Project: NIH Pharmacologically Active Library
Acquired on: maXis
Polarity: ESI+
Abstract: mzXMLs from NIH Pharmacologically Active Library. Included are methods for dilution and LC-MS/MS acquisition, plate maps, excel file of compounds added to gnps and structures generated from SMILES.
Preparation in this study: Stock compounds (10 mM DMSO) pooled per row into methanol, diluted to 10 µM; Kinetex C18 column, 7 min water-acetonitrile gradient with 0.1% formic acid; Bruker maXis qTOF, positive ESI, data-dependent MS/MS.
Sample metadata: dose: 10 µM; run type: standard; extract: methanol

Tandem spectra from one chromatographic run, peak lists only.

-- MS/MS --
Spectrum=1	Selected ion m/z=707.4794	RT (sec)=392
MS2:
* m=707.478 i=999
* m=704.513 i=416
* m=590.011 i=398
* m=565.204 i=370
* m=555.386 i=398
* m=516.330 i=453
* m=464.109 i=416
* m=305.231 i=435
* m=190.091 i=389
* m=175.089 i=379

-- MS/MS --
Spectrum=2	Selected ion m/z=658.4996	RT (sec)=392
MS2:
* m=558.279 i=540
* m=484.425 i=482
* m=360.236 i=482
* m=347.996 i=470
* m=326.157 i=540
* m=241.931 i=552
* m=222.042 i=611
* m=210.874 i=599
* m=158.963 i=787
* m=133.088 i=999

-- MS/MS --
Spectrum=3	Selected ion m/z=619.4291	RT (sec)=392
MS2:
* m=583.214 i=277
* m=582.421 i=302
* m=551.295 i=282
* m=532.424 i=251
* m=501.982 i=251
* m=437.242 i=999
* m=305.159 i=261
* m=264.032 i=251
* m=262.144 i=272
* m=135.119 i=251

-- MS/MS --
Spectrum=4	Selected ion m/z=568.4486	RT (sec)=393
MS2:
* m=395.256 i=95
* m=369.350 i=116
* m=368.352 i=999
* m=314.714 i=88
* m=311.291 i=527
* m=159.126 i=82
* m=123.115 i=196
* m=102.089 i=131
* m=102.073 i=84
* m=55.988 i=103

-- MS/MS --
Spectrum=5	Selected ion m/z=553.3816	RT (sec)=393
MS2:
* m=551.389 i=339
* m=543.968 i=302
* m=521.977 i=371
* m=425.224 i=289
* m=348.873 i=258
* m=313.179 i=999
* m=267.161 i=264
* m=264.848 i=289
* m=147.114 i=302
* m=133.061 i=283

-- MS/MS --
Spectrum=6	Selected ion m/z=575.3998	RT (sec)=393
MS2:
* m=563.290 i=426
* m=552.838 i=382
* m=548.014 i=408
* m=496.960 i=374
* m=490.207 i=382
* m=393.208 i=999
* m=385.839 i=452
* m=344.677 i=382
* m=166.162 i=469
* m=135.080 i=426

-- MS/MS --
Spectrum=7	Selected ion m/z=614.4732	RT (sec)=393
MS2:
* m=612.474 i=735
* m=368.351 i=735
* m=350.880 i=505
* m=335.100 i=539
* m=311.287 i=999
* m=219.101 i=551
* m=184.883 i=517
* m=183.088 i=551
* m=177.107 i=655
* m=175.100 i=505

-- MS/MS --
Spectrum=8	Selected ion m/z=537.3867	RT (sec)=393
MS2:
* m=537.393 i=999
* m=534.394 i=262
* m=534.323 i=256
* m=495.337 i=315
* m=390.801 i=274
* m=350.183 i=244
* m=319.951 i=339
* m=315.792 i=262
* m=225.950 i=250
* m=139.102 i=309

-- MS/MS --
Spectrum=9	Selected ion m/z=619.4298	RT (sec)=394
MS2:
* m=616.839 i=741
* m=611.098 i=947
* m=564.208 i=999
* m=537.854 i=775
* m=522.847 i=844
* m=460.375 i=793
* m=426.346 i=758
* m=411.223 i=861
* m=332.893 i=827
* m=329.138 i=793

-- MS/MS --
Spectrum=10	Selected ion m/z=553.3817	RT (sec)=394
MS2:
* m=314.178 i=231
* m=313.177 i=999
* m=312.184 i=125
* m=285.104 i=134
* m=263.195 i=140
* m=207.051 i=125
* m=167.059 i=140
* m=153.145 i=149
* m=135.099 i=137
* m=133.080 i=134

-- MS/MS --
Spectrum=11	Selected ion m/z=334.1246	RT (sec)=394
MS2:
* m=290.108 i=475
* m=266.129 i=999
* m=238.089 i=315
* m=237.114 i=292
* m=234.857 i=304
* m=214.900 i=315
* m=165.069 i=309
* m=157.014 i=458
* m=132.083 i=309
* m=115.055 i=552

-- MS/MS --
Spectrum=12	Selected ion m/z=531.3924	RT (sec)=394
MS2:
* m=531.388 i=999
* m=391.278 i=77
* m=349.186 i=124
* m=341.934 i=82
* m=309.206 i=87
* m=256.879 i=90
* m=231.063 i=92
* m=213.083 i=78
* m=105.001 i=205
* m=45.971 i=77

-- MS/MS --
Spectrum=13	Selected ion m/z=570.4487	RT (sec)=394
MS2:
* m=568.381 i=418
* m=372.239 i=350
* m=368.351 i=999
* m=358.079 i=380
* m=311.290 i=597
* m=274.171 i=350
* m=203.921 i=358
* m=178.110 i=470
* m=177.033 i=358
* m=102.089 i=410

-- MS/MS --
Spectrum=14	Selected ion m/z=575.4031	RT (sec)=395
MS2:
* m=572.981 i=434
* m=572.859 i=478
* m=393.210 i=999
* m=381.846 i=478
* m=366.299 i=469
* m=327.259 i=452
* m=294.998 i=486
* m=222.134 i=426
* m=206.150 i=443
* m=205.878 i=434

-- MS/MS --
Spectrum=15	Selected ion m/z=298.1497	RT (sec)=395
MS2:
* m=298.149 i=568
* m=242.096 i=999
* m=199.063 i=301
* m=194.116 i=352
* m=170.063 i=335
* m=167.025 i=295
* m=163.115 i=324
* m=147.112 i=290
* m=145.943 i=352
* m=136.049 i=641

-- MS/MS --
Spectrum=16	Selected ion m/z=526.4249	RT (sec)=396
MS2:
* m=526.425 i=840
* m=481.770 i=729
* m=413.126 i=793
* m=312.226 i=793
* m=208.026 i=714
* m=177.118 i=729
* m=133.086 i=999
* m=114.947 i=745
* m=114.864 i=999
* m=104.995 i=936

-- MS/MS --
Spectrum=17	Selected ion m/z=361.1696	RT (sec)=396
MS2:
* m=332.185 i=123
* m=292.971 i=140
* m=205.088 i=123
* m=190.127 i=148
* m=189.131 i=137
* m=178.113 i=131
* m=135.122 i=142
* m=133.064 i=999
* m=97.076 i=123
* m=95.082 i=123

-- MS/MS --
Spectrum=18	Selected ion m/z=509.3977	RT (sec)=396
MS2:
* m=507.340 i=820
* m=409.268 i=547
* m=351.955 i=620
* m=242.132 i=599
* m=215.191 i=631
* m=198.038 i=558
* m=184.956 i=558
* m=171.138 i=442
* m=121.064 i=999
* m=118.968 i=536

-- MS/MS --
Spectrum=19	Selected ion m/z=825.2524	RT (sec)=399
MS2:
* m=766.220 i=741
* m=431.136 i=639
* m=418.135 i=686
* m=417.116 i=693
* m=403.133 i=550
* m=358.088 i=992
* m=336.079 i=591
* m=334.079 i=999
* m=270.036 i=571
* m=260.048 i=632

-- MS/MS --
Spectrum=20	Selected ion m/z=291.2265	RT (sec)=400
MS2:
* m=281.105 i=375
* m=247.116 i=518
* m=235.107 i=401
* m=193.008 i=392
* m=181.105 i=357
* m=179.107 i=999
* m=176.123 i=490
* m=161.098 i=384
* m=150.091 i=392
* m=84.107 i=473

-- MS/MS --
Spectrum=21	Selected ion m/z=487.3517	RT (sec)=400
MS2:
* m=487.359 i=999
* m=485.107 i=302
* m=467.245 i=276
* m=413.967 i=258
* m=373.249 i=302
* m=371.240 i=396
* m=323.231 i=308
* m=314.145 i=264
* m=301.141 i=295
* m=233.234 i=320

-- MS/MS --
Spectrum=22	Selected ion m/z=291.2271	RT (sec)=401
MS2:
* m=289.167 i=275
* m=289.134 i=210
* m=235.088 i=255
* m=206.126 i=205
* m=180.105 i=210
* m=179.107 i=999
* m=161.097 i=325
* m=137.005 i=310
* m=107.053 i=200
* m=95.051 i=240

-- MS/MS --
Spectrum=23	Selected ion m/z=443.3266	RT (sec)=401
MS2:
* m=443.331 i=999
* m=425.421 i=181
* m=417.116 i=221
* m=290.723 i=188
* m=278.146 i=174
* m=261.140 i=217
* m=218.197 i=177
* m=181.076 i=170
* m=156.095 i=185
* m=116.111 i=170

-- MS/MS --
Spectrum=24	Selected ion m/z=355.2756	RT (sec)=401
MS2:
* m=353.304 i=771
* m=272.886 i=719
* m=191.177 i=806
* m=181.097 i=859
* m=173.080 i=894
* m=154.061 i=999
* m=148.127 i=771
* m=128.126 i=806
* m=116.960 i=841
* m=101.042 i=771

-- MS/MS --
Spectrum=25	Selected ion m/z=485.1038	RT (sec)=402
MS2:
* m=485.106 i=796
* m=358.225 i=870
* m=343.293 i=906
* m=342.180 i=796
* m=260.018 i=796
* m=194.135 i=999
* m=150.096 i=759
* m=148.105 i=814
* m=136.100 i=814
* m=104.053 i=943

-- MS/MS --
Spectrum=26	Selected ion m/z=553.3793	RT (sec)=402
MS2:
* m=408.289 i=186
* m=357.201 i=166
* m=314.216 i=166
* m=313.182 i=999
* m=313.116 i=163
* m=247.927 i=170
* m=140.897 i=203
* m=134.069 i=170
* m=123.115 i=173
* m=58.052 i=156

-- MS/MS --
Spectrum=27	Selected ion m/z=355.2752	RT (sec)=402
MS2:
* m=355.274 i=999
* m=346.109 i=364
* m=316.128 i=253
* m=251.156 i=270
* m=223.995 i=294
* m=216.085 i=317
* m=202.105 i=276
* m=200.160 i=341
* m=142.946 i=253
* m=131.089 i=300

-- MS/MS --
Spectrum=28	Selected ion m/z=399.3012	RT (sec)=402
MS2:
* m=399.306 i=999
* m=358.323 i=290
* m=355.304 i=266
* m=289.137 i=254
* m=283.211 i=254
* m=212.220 i=307
* m=175.912 i=296
* m=148.079 i=254
* m=116.966 i=272
* m=101.972 i=278

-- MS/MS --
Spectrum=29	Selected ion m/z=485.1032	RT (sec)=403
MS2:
* m=485.107 i=999
* m=431.374 i=583
* m=368.347 i=437
* m=300.062 i=458
* m=254.158 i=489
* m=253.832 i=500
* m=196.146 i=479
* m=178.115 i=531
* m=139.866 i=437
* m=139.147 i=479

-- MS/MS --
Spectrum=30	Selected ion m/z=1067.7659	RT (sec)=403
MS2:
* m=555.402 i=304
* m=554.385 i=745
* m=553.392 i=999
* m=551.397 i=260
* m=537.437 i=309
* m=537.402 i=513
* m=537.370 i=530
* m=314.183 i=392
* m=313.187 i=469
* m=290.099 i=260

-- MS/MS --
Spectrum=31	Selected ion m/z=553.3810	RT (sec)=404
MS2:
* m=553.386 i=217
* m=551.343 i=191
* m=513.408 i=166
* m=454.109 i=135
* m=314.183 i=308
* m=313.179 i=999
* m=312.165 i=194
* m=204.108 i=133
* m=124.935 i=125
* m=79.968 i=130

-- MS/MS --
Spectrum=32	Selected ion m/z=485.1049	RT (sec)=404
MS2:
* m=482.315 i=731
* m=460.096 i=999
* m=453.362 i=785
* m=420.170 i=839
* m=406.465 i=910
* m=314.131 i=731
* m=242.894 i=785
* m=194.985 i=892
* m=173.101 i=803
* m=121.063 i=820

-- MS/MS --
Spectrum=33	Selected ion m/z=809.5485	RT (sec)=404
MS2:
* m=809.547 i=999
* m=807.617 i=111
* m=538.401 i=100
* m=527.397 i=124
* m=356.900 i=103
* m=313.166 i=100
* m=291.888 i=119
* m=274.054 i=106
* m=129.051 i=116
* m=107.978 i=182

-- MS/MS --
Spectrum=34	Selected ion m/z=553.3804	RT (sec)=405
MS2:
* m=553.377 i=157
* m=551.673 i=160
* m=551.412 i=165
* m=547.322 i=160
* m=314.186 i=228
* m=313.180 i=999
* m=283.126 i=192
* m=258.883 i=160
* m=175.042 i=154
* m=109.101 i=163

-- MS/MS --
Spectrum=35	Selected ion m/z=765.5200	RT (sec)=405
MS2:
* m=765.529 i=999
* m=729.987 i=83
* m=537.398 i=87
* m=434.343 i=97
* m=409.734 i=85
* m=408.180 i=90
* m=386.160 i=82
* m=338.204 i=82
* m=316.223 i=87
* m=259.158 i=87

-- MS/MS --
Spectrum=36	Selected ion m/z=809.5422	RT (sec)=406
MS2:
* m=809.550 i=999
* m=553.352 i=303
* m=538.403 i=340
* m=537.421 i=400
* m=477.250 i=377
* m=353.087 i=377
* m=313.176 i=451
* m=302.144 i=355
* m=277.164 i=392
* m=226.957 i=348

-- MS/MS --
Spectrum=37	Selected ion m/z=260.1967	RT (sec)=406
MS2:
* m=260.199 i=710
* m=246.182 i=49
* m=245.174 i=424
* m=244.169 i=999
* m=235.113 i=100
* m=231.154 i=86
* m=230.152 i=143
* m=229.143 i=110
* m=228.138 i=60
* m=202.121 i=86

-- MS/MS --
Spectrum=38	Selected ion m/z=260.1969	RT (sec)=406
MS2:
* m=260.199 i=651
* m=245.175 i=518
* m=244.169 i=999
* m=235.119 i=69
* m=231.155 i=80
* m=230.153 i=266
* m=229.143 i=108
* m=228.135 i=99
* m=215.126 i=60
* m=203.129 i=62

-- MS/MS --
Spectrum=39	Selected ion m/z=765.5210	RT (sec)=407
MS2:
* m=765.527 i=999
* m=748.223 i=86
* m=525.539 i=96
* m=523.706 i=98
* m=462.058 i=88
* m=416.742 i=98
* m=276.978 i=92
* m=244.031 i=100
* m=198.130 i=84
* m=197.008 i=104

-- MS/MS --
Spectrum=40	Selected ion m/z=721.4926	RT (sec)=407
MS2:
* m=719.517 i=671
* m=682.307 i=835
* m=524.317 i=999
* m=478.063 i=671
* m=435.800 i=626
* m=430.081 i=626
* m=349.256 i=701
* m=324.076 i=686
* m=319.221 i=731
* m=240.108 i=760

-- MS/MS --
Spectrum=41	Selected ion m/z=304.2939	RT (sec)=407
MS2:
* m=286.183 i=320
* m=213.245 i=415
* m=212.237 i=999
* m=204.173 i=471
* m=194.113 i=368
* m=151.065 i=330
* m=134.103 i=631
* m=131.083 i=519
* m=128.060 i=452
* m=62.088 i=377

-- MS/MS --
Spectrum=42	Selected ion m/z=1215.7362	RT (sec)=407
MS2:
* m=987.894 i=940
* m=751.864 i=979
* m=635.384 i=842
* m=496.902 i=842
* m=313.171 i=862
* m=303.939 i=999
* m=293.161 i=881
* m=274.173 i=940
* m=273.192 i=803
* m=221.008 i=999

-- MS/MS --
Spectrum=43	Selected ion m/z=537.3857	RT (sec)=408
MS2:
* m=537.390 i=999
* m=535.345 i=267
* m=432.280 i=261
* m=385.186 i=256
* m=303.190 i=481
* m=268.227 i=261
* m=267.165 i=241
* m=264.003 i=282
* m=192.975 i=241
* m=105.069 i=251

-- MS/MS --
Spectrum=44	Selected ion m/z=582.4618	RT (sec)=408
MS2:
* m=582.459 i=76
* m=369.355 i=230
* m=368.349 i=999
* m=328.323 i=103
* m=312.299 i=141
* m=311.293 i=652
* m=267.274 i=88
* m=123.116 i=205
* m=122.925 i=82
* m=102.091 i=128

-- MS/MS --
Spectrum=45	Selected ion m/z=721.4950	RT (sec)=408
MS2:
* m=721.500 i=999
* m=719.789 i=50
* m=662.468 i=57
* m=627.666 i=49
* m=616.664 i=48
* m=551.346 i=47
* m=499.189 i=51
* m=280.231 i=46
* m=170.960 i=51
* m=150.027 i=55

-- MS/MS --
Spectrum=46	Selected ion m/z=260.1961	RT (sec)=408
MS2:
* m=245.178 i=808
* m=244.170 i=999
* m=230.153 i=480
* m=214.914 i=268
* m=203.131 i=257
* m=163.940 i=300
* m=160.969 i=289
* m=144.092 i=311
* m=112.975 i=262
* m=105.030 i=246

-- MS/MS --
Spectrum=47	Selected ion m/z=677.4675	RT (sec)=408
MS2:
* m=677.477 i=999
* m=552.416 i=39
* m=551.346 i=38
* m=511.252 i=47
* m=498.500 i=41
* m=481.249 i=57
* m=478.551 i=41
* m=463.141 i=45
* m=435.094 i=39
* m=233.051 i=40

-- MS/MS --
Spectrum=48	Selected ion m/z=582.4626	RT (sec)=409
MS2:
* m=394.368 i=148
* m=370.359 i=60
* m=369.352 i=217
* m=368.350 i=951
* m=312.296 i=253
* m=311.294 i=999
* m=301.145 i=55
* m=123.115 i=305
* m=115.039 i=172
* m=102.091 i=466

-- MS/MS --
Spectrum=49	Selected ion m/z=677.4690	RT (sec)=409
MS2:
* m=576.657 i=918
* m=575.463 i=805
* m=402.179 i=709
* m=401.154 i=870
* m=362.848 i=725
* m=272.916 i=676
* m=247.984 i=725
* m=218.971 i=999
* m=216.932 i=773
* m=146.988 i=741

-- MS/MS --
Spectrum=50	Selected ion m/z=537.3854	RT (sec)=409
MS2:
* m=257.214 i=913
* m=250.174 i=741
* m=245.913 i=741
* m=166.159 i=723
* m=150.093 i=861
* m=131.069 i=999
* m=129.074 i=947
* m=119.090 i=896
* m=106.995 i=861
* m=95.084 i=844

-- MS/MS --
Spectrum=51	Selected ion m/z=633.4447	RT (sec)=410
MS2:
* m=571.012 i=830
* m=505.328 i=796
* m=493.381 i=948
* m=470.361 i=813
* m=416.377 i=999
* m=341.233 i=796
* m=312.265 i=728
* m=310.926 i=728
* m=230.926 i=796
* m=155.065 i=931

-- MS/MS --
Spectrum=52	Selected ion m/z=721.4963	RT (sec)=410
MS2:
* m=721.502 i=999
* m=685.425 i=271
* m=612.751 i=271
* m=563.366 i=302
* m=386.039 i=271
* m=371.221 i=358
* m=368.345 i=512
* m=360.905 i=271
* m=334.889 i=296
* m=313.190 i=321

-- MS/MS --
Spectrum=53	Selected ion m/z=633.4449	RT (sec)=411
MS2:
* m=633.454 i=999
* m=631.402 i=24
* m=603.294 i=26
* m=495.258 i=25
* m=437.233 i=38
* m=413.288 i=23
* m=382.239 i=28
* m=226.939 i=23
* m=170.186 i=22
* m=133.054 i=26

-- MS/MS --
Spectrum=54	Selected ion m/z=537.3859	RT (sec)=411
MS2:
* m=450.068 i=672
* m=407.421 i=827
* m=380.346 i=878
* m=369.232 i=999
* m=345.247 i=930
* m=275.232 i=689
* m=265.166 i=758
* m=251.178 i=862
* m=184.913 i=965
* m=149.110 i=930

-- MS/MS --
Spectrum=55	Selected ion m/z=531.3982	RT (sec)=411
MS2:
* m=487.290 i=331
* m=411.412 i=306
* m=331.246 i=287
* m=272.870 i=287
* m=249.849 i=300
* m=178.028 i=312
* m=121.101 i=293
* m=111.118 i=300
* m=104.999 i=999
* m=94.950 i=400

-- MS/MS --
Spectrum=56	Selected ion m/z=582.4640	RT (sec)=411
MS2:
* m=369.355 i=611
* m=368.351 i=999
* m=312.298 i=353
* m=311.293 i=794
* m=167.154 i=215
* m=139.016 i=215
* m=123.117 i=487
* m=102.091 i=526
* m=84.117 i=191
* m=53.998 i=198

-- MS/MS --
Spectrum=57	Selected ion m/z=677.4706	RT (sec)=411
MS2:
* m=677.478 i=999
* m=483.475 i=142
* m=481.272 i=139
* m=460.759 i=139
* m=437.202 i=145
* m=366.142 i=154
* m=311.133 i=139
* m=305.851 i=154
* m=243.124 i=158
* m=133.981 i=154

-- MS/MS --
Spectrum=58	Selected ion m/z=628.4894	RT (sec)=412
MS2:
* m=626.032 i=775
* m=623.724 i=844
* m=561.327 i=999
* m=524.213 i=758
* m=424.474 i=896
* m=335.148 i=827
* m=288.919 i=913
* m=133.080 i=741
* m=129.984 i=879
* m=118.155 i=741

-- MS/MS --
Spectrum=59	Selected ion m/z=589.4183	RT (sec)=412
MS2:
* m=587.369 i=946
* m=586.377 i=982
* m=497.906 i=963
* m=421.298 i=856
* m=394.212 i=856
* m=393.203 i=999
* m=309.251 i=963
* m=246.169 i=928
* m=235.180 i=892
* m=106.075 i=874

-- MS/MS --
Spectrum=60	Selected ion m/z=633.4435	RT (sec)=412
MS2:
* m=633.450 i=999
* m=593.503 i=40
* m=407.783 i=55
* m=324.205 i=42
* m=317.137 i=42
* m=313.187 i=46
* m=261.162 i=42
* m=175.071 i=39
* m=131.003 i=40
* m=111.042 i=41

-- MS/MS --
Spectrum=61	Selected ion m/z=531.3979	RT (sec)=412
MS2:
* m=392.148 i=277
* m=354.128 i=294
* m=259.960 i=341
* m=230.920 i=294
* m=225.176 i=266
* m=171.101 i=277
* m=117.115 i=266
* m=115.024 i=341
* m=105.026 i=266
* m=105.001 i=999

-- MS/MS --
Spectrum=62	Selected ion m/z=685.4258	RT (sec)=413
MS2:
* m=685.428 i=999
* m=671.459 i=555
* m=638.796 i=511
* m=621.270 i=455
* m=402.746 i=455
* m=402.263 i=477
* m=369.991 i=455
* m=355.286 i=488
* m=212.102 i=588
* m=132.986 i=621

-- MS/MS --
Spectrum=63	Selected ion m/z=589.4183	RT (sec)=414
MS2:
* m=574.643 i=574
* m=545.354 i=585
* m=533.362 i=585
* m=514.854 i=510
* m=393.205 i=999
* m=377.673 i=510
* m=184.885 i=776
* m=165.140 i=542
* m=147.109 i=478
* m=137.133 i=521

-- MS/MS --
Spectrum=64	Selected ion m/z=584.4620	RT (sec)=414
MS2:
* m=582.454 i=380
* m=370.378 i=373
* m=369.357 i=999
* m=368.350 i=769
* m=292.181 i=436
* m=193.169 i=373
* m=153.976 i=396
* m=133.087 i=389
* m=123.118 i=595
* m=115.020 i=412

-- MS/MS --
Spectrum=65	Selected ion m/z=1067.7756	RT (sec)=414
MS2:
* m=555.393 i=132
* m=554.390 i=212
* m=553.385 i=999
* m=551.438 i=141
* m=537.399 i=215
* m=389.806 i=138
* m=314.199 i=132
* m=313.179 i=373
* m=263.199 i=146
* m=242.244 i=130

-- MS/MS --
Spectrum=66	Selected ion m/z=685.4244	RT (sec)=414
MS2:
* m=685.433 i=999
* m=683.458 i=650
* m=683.419 i=729
* m=682.442 i=904
* m=645.494 i=650
* m=530.154 i=666
* m=442.479 i=777
* m=427.238 i=713
* m=263.858 i=650
* m=158.955 i=713

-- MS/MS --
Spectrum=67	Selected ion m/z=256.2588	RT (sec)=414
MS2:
* m=256.260 i=999
* m=184.111 i=221
* m=182.063 i=217
* m=171.103 i=302
* m=170.074 i=240
* m=145.086 i=226
* m=130.122 i=236
* m=129.062 i=264
* m=102.091 i=236
* m=95.086 i=245

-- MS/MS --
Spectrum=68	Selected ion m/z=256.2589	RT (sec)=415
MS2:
* m=173.088 i=417
* m=172.110 i=400
* m=162.092 i=408
* m=151.083 i=478
* m=130.123 i=434
* m=130.071 i=434
* m=115.963 i=408
* m=111.081 i=417
* m=102.094 i=999
* m=95.085 i=478

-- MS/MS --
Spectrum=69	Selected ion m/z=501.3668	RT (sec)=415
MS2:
* m=501.372 i=999
* m=405.315 i=43
* m=397.011 i=44
* m=277.927 i=56
* m=250.803 i=42
* m=214.159 i=39
* m=175.867 i=43
* m=173.015 i=40
* m=133.066 i=53
* m=128.956 i=48

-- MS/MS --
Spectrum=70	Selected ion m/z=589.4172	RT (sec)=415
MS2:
* m=589.422 i=999
* m=484.912 i=262
* m=369.119 i=202
* m=295.176 i=212
* m=293.138 i=257
* m=250.173 i=207
* m=219.210 i=202
* m=207.071 i=288
* m=139.074 i=257
* m=109.104 i=197

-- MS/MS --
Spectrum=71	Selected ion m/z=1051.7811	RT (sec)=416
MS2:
* m=1049.724 i=91
* m=540.372 i=104
* m=539.396 i=179
* m=538.397 i=546
* m=537.390 i=999
* m=409.163 i=124
* m=406.265 i=93
* m=405.728 i=97
* m=343.198 i=124
* m=239.150 i=88

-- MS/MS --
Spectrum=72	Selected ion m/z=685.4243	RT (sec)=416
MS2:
* m=683.434 i=999
* m=610.935 i=487
* m=597.330 i=597
* m=424.929 i=548
* m=343.227 i=487
* m=309.174 i=500
* m=292.093 i=487
* m=217.933 i=585
* m=205.199 i=646
* m=133.105 i=646

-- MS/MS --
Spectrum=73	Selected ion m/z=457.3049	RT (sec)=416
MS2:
* m=445.797 i=822
* m=438.385 i=805
* m=376.046 i=757
* m=339.696 i=918
* m=253.100 i=805
* m=243.128 i=725
* m=212.096 i=757
* m=173.122 i=790
* m=152.058 i=999
* m=134.067 i=805

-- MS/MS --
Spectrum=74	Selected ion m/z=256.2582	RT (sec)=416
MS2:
* m=241.139 i=493
* m=227.152 i=675
* m=197.112 i=480
* m=185.113 i=519
* m=184.110 i=623
* m=171.094 i=999
* m=166.070 i=713
* m=145.069 i=545
* m=117.956 i=571
* m=115.970 i=480

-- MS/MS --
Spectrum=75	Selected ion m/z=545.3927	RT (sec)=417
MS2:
* m=545.401 i=999
* m=529.325 i=128
* m=478.247 i=128
* m=445.305 i=180
* m=295.114 i=126
* m=283.265 i=146
* m=279.046 i=148
* m=237.187 i=148
* m=159.116 i=126
* m=111.042 i=137

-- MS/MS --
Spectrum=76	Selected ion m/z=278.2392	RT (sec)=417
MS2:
* m=260.127 i=392
* m=175.053 i=346
* m=157.096 i=346
* m=156.012 i=338
* m=154.016 i=384
* m=151.076 i=492
* m=150.094 i=453
* m=149.024 i=999
* m=117.074 i=423
* m=95.049 i=384

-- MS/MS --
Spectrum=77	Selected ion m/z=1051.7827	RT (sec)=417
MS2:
* m=880.699 i=88
* m=792.223 i=70
* m=539.392 i=158
* m=539.290 i=65
* m=538.393 i=310
* m=537.395 i=999
* m=501.938 i=65
* m=396.928 i=65
* m=376.076 i=74
* m=326.273 i=72

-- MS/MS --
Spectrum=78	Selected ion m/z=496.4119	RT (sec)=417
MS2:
* m=494.434 i=999
* m=429.747 i=652
* m=344.113 i=708
* m=326.237 i=652
* m=309.188 i=736
* m=246.876 i=833
* m=221.071 i=652
* m=147.129 i=611
* m=135.009 i=611
* m=125.042 i=652

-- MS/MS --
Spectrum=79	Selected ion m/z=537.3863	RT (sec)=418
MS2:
* m=537.394 i=999
* m=496.423 i=126
* m=389.987 i=151
* m=369.198 i=228
* m=267.951 i=123
* m=263.318 i=154
* m=259.139 i=131
* m=253.994 i=128
* m=223.055 i=140
* m=97.102 i=143

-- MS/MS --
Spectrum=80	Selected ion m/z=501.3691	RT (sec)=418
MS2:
* m=501.368 i=999
* m=499.377 i=70
* m=398.265 i=75
* m=380.245 i=69
* m=237.162 i=70
* m=176.118 i=70
* m=150.098 i=91
* m=149.129 i=77
* m=121.107 i=73
* m=119.079 i=84

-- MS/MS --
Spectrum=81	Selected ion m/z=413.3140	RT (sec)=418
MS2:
* m=321.969 i=701
* m=313.215 i=753
* m=303.121 i=999
* m=217.105 i=771
* m=211.100 i=788
* m=179.142 i=719
* m=177.015 i=841
* m=175.129 i=683
* m=145.107 i=771
* m=112.986 i=683

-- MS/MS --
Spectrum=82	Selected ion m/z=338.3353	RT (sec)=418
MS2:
* m=336.251 i=343
* m=259.034 i=251
* m=224.128 i=999
* m=208.970 i=251
* m=180.062 i=207
* m=164.106 i=246
* m=150.090 i=489
* m=109.104 i=273
* m=106.063 i=233
* m=44.950 i=194

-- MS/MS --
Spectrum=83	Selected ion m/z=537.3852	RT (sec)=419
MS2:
* m=537.392 i=999
* m=529.970 i=108
* m=349.717 i=92
* m=346.357 i=94
* m=198.116 i=100
* m=174.056 i=88
* m=157.091 i=94
* m=128.062 i=90
* m=119.969 i=98
* m=100.922 i=92

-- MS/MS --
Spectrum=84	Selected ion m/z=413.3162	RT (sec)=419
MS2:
* m=413.321 i=999
* m=371.394 i=96
* m=368.748 i=82
* m=294.130 i=86
* m=235.892 i=74
* m=209.115 i=74
* m=203.108 i=82
* m=174.087 i=84
* m=172.199 i=108
* m=121.098 i=81

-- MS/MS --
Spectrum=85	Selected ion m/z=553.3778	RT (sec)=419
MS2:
* m=551.425 i=956
* m=551.368 i=703
* m=551.332 i=758
* m=370.244 i=505
* m=315.187 i=615
* m=314.175 i=791
* m=313.173 i=999
* m=273.146 i=527
* m=232.074 i=505
* m=224.061 i=637

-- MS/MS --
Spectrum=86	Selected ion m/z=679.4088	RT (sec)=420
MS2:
* m=677.488 i=999
* m=677.405 i=784
* m=551.349 i=504
* m=422.438 i=454
* m=343.322 i=380
* m=323.184 i=669
* m=301.187 i=396
* m=149.059 i=454
* m=147.046 i=413
* m=129.006 i=487

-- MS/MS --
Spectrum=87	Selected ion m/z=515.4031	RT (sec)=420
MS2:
* m=463.433 i=317
* m=327.093 i=434
* m=313.211 i=338
* m=259.101 i=289
* m=258.243 i=317
* m=255.143 i=310
* m=235.895 i=289
* m=143.017 i=999
* m=139.058 i=296
* m=115.019 i=538

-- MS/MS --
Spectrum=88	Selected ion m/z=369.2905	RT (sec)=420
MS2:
* m=342.180 i=754
* m=312.166 i=894
* m=256.216 i=736
* m=213.175 i=701
* m=178.224 i=999
* m=165.163 i=806
* m=154.985 i=894
* m=123.118 i=771
* m=107.053 i=754
* m=54.079 i=789

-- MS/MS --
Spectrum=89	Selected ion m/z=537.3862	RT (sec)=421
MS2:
* m=444.478 i=999
* m=371.202 i=897
* m=343.227 i=897
* m=306.248 i=856
* m=289.100 i=978
* m=285.013 i=877
* m=272.045 i=958
* m=232.884 i=938
* m=95.084 i=877
* m=57.936 i=958

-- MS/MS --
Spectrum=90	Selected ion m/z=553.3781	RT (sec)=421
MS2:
* m=516.349 i=218
* m=491.164 i=246
* m=314.176 i=209
* m=313.176 i=999
* m=230.832 i=307
* m=215.031 i=265
* m=201.077 i=214
* m=187.074 i=214
* m=161.103 i=251
* m=137.131 i=204

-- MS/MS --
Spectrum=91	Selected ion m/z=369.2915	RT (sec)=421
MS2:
* m=363.280 i=567
* m=326.165 i=999
* m=324.305 i=608
* m=313.180 i=608
* m=245.186 i=567
* m=242.129 i=621
* m=220.169 i=581
* m=197.976 i=567
* m=145.098 i=608
* m=93.067 i=553

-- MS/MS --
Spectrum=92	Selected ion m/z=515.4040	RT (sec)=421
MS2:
* m=470.219 i=388
* m=416.685 i=413
* m=415.175 i=379
* m=326.079 i=405
* m=297.108 i=362
* m=221.224 i=370
* m=161.037 i=388
* m=144.031 i=422
* m=143.020 i=999
* m=113.100 i=362

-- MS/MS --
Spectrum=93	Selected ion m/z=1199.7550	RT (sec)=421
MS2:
* m=1197.759 i=694
* m=885.247 i=597
* m=686.437 i=763
* m=685.438 i=860
* m=538.404 i=999
* m=537.396 i=749
* m=362.139 i=597
* m=255.916 i=583
* m=252.021 i=569
* m=128.954 i=846

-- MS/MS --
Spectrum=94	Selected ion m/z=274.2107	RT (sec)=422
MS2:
* m=272.189 i=71
* m=259.188 i=419
* m=258.183 i=999
* m=249.135 i=71
* m=245.170 i=86
* m=244.166 i=181
* m=243.156 i=116
* m=242.150 i=151
* m=230.155 i=110
* m=203.120 i=98

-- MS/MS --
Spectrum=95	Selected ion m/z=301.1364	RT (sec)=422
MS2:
* m=299.260 i=999
* m=269.116 i=568
* m=226.157 i=494
* m=212.229 i=810
* m=172.109 i=736
* m=171.104 i=631
* m=170.099 i=599
* m=161.098 i=683
* m=158.071 i=494
* m=110.976 i=505

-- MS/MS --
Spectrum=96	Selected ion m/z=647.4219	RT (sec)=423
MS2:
* m=644.421 i=924
* m=644.371 i=905
* m=643.901 i=943
* m=537.387 i=848
* m=433.220 i=848
* m=376.316 i=810
* m=371.209 i=791
* m=284.861 i=886
* m=257.144 i=999
* m=182.894 i=999

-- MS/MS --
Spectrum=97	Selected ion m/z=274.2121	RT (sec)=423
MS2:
* m=274.215 i=693
* m=260.195 i=77
* m=259.190 i=417
* m=258.184 i=999
* m=249.134 i=54
* m=244.167 i=177
* m=243.159 i=36
* m=230.152 i=93
* m=229.147 i=39
* m=174.089 i=44

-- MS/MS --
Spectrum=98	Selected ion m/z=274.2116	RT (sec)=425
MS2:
* m=260.249 i=165
* m=259.188 i=520
* m=258.184 i=999
* m=244.167 i=461
* m=184.215 i=153
* m=175.094 i=193
* m=174.136 i=196
* m=174.090 i=230
* m=169.942 i=156
* m=132.030 i=162

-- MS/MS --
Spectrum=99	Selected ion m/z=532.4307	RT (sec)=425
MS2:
* m=491.318 i=416
* m=471.441 i=416
* m=421.236 i=500
* m=252.881 i=500
* m=251.184 i=398
* m=226.948 i=472
* m=164.072 i=462
* m=143.013 i=999
* m=142.121 i=509
* m=115.022 i=684

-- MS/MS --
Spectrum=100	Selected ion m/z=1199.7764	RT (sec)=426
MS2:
* m=755.798 i=235
* m=685.425 i=374
* m=565.214 i=283
* m=539.396 i=454
* m=538.402 i=566
* m=537.391 i=999
* m=533.701 i=246
* m=318.315 i=294
* m=226.950 i=486
* m=219.171 i=235

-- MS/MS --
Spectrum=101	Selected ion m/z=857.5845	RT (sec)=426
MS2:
* m=757.445 i=371
* m=756.500 i=999
* m=755.512 i=568
* m=606.387 i=371
* m=588.243 i=310
* m=538.406 i=318
* m=537.446 i=416
* m=453.155 i=333
* m=243.130 i=401
* m=128.951 i=416

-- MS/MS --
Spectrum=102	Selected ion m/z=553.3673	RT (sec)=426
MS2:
* m=551.416 i=678
* m=551.352 i=726
* m=550.644 i=916
* m=449.143 i=571
* m=314.181 i=547
* m=313.180 i=999
* m=301.138 i=571
* m=274.203 i=583
* m=229.187 i=630
* m=204.125 i=642

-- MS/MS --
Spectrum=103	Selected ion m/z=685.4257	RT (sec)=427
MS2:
* m=683.429 i=999
* m=554.369 i=558
* m=497.279 i=452
* m=430.824 i=537
* m=368.782 i=537
* m=291.022 i=442
* m=280.158 i=452
* m=219.071 i=526
* m=191.075 i=526
* m=122.093 i=484

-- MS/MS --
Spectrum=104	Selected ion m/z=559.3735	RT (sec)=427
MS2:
* m=513.386 i=897
* m=426.892 i=813
* m=406.160 i=677
* m=391.159 i=694
* m=363.227 i=863
* m=297.883 i=660
* m=182.985 i=999
* m=129.982 i=762
* m=129.092 i=762
* m=95.086 i=660

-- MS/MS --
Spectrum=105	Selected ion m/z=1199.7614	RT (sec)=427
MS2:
* m=1199.763 i=367
* m=1197.778 i=206
* m=686.451 i=216
* m=604.805 i=179
* m=539.404 i=216
* m=538.387 i=302
* m=537.394 i=999
* m=226.951 i=199
* m=219.166 i=165
* m=125.058 i=192

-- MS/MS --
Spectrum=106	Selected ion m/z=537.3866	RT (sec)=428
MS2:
* m=537.392 i=999
* m=403.082 i=39
* m=310.358 i=36
* m=306.084 i=39
* m=299.063 i=38
* m=284.143 i=39
* m=262.860 i=39
* m=242.919 i=39
* m=201.170 i=38
* m=184.888 i=38

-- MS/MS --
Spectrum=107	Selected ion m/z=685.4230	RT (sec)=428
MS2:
* m=683.397 i=999
* m=625.444 i=590
* m=488.798 i=542
* m=401.979 i=542
* m=375.101 i=542
* m=330.239 i=602
* m=309.191 i=566
* m=302.200 i=614
* m=158.963 i=554
* m=103.079 i=626

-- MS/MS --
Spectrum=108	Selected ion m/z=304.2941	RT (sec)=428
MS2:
* m=249.157 i=355
* m=216.086 i=355
* m=212.236 i=999
* m=202.117 i=570
* m=198.130 i=448
* m=180.918 i=514
* m=179.006 i=345
* m=131.904 i=486
* m=116.973 i=430
* m=91.054 i=364

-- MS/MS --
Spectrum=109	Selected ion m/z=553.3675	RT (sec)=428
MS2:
* m=550.616 i=999
* m=438.268 i=522
* m=428.819 i=450
* m=330.967 i=576
* m=313.168 i=666
* m=266.987 i=477
* m=225.036 i=432
* m=190.130 i=423
* m=143.046 i=423
* m=115.963 i=504

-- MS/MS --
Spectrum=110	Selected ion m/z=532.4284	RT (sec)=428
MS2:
* m=385.757 i=676
* m=338.186 i=896
* m=319.225 i=999
* m=295.087 i=661
* m=252.828 i=676
* m=207.151 i=691
* m=198.009 i=646
* m=143.019 i=955
* m=128.958 i=646
* m=115.017 i=691

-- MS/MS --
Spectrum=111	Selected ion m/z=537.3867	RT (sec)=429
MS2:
* m=537.393 i=999
* m=535.372 i=31
* m=497.443 i=35
* m=411.682 i=30
* m=379.078 i=31
* m=374.422 i=37
* m=373.987 i=30
* m=369.201 i=44
* m=212.957 i=33
* m=154.092 i=37

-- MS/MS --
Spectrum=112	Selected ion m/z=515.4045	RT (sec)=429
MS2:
* m=515.412 i=210
* m=483.392 i=232
* m=264.158 i=215
* m=235.183 i=197
* m=216.147 i=254
* m=143.016 i=999
* m=133.098 i=223
* m=131.073 i=215
* m=115.019 i=670
* m=104.997 i=333

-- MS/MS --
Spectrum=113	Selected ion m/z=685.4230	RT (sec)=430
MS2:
* m=685.426 i=999
* m=683.134 i=333
* m=572.316 i=251
* m=537.426 i=292
* m=475.308 i=263
* m=374.238 i=286
* m=279.089 i=286
* m=173.070 i=280
* m=167.057 i=280
* m=99.051 i=251

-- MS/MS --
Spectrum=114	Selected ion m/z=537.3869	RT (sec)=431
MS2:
* m=537.393 i=999
* m=369.204 i=50
* m=339.800 i=23
* m=282.056 i=22
* m=217.155 i=22
* m=184.123 i=26
* m=139.072 i=22
* m=133.082 i=23
* m=123.089 i=23
* m=110.974 i=26

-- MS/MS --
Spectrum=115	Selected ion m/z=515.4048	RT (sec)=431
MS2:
* m=513.411 i=181
* m=496.490 i=117
* m=457.245 i=124
* m=319.161 i=124
* m=144.021 i=112
* m=144.008 i=134
* m=143.017 i=999
* m=133.033 i=215
* m=115.022 i=234
* m=89.009 i=143

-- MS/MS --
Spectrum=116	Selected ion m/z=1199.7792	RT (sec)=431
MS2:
* m=1199.773 i=245
* m=1197.760 i=130
* m=686.443 i=365
* m=685.428 i=144
* m=538.790 i=130
* m=538.390 i=530
* m=537.391 i=999
* m=536.372 i=133
* m=385.308 i=128
* m=109.862 i=133

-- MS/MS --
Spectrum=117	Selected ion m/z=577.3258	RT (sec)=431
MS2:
* m=577.319 i=363
* m=575.362 i=422
* m=411.142 i=435
* m=409.130 i=370
* m=295.877 i=305
* m=241.006 i=350
* m=240.958 i=999
* m=238.897 i=402
* m=133.029 i=298
* m=126.948 i=311

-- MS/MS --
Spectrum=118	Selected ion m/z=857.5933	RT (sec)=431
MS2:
* m=855.587 i=390
* m=758.346 i=268
* m=757.527 i=268
* m=757.482 i=360
* m=756.506 i=652
* m=755.498 i=700
* m=719.229 i=256
* m=537.383 i=999
* m=362.923 i=317
* m=345.287 i=250
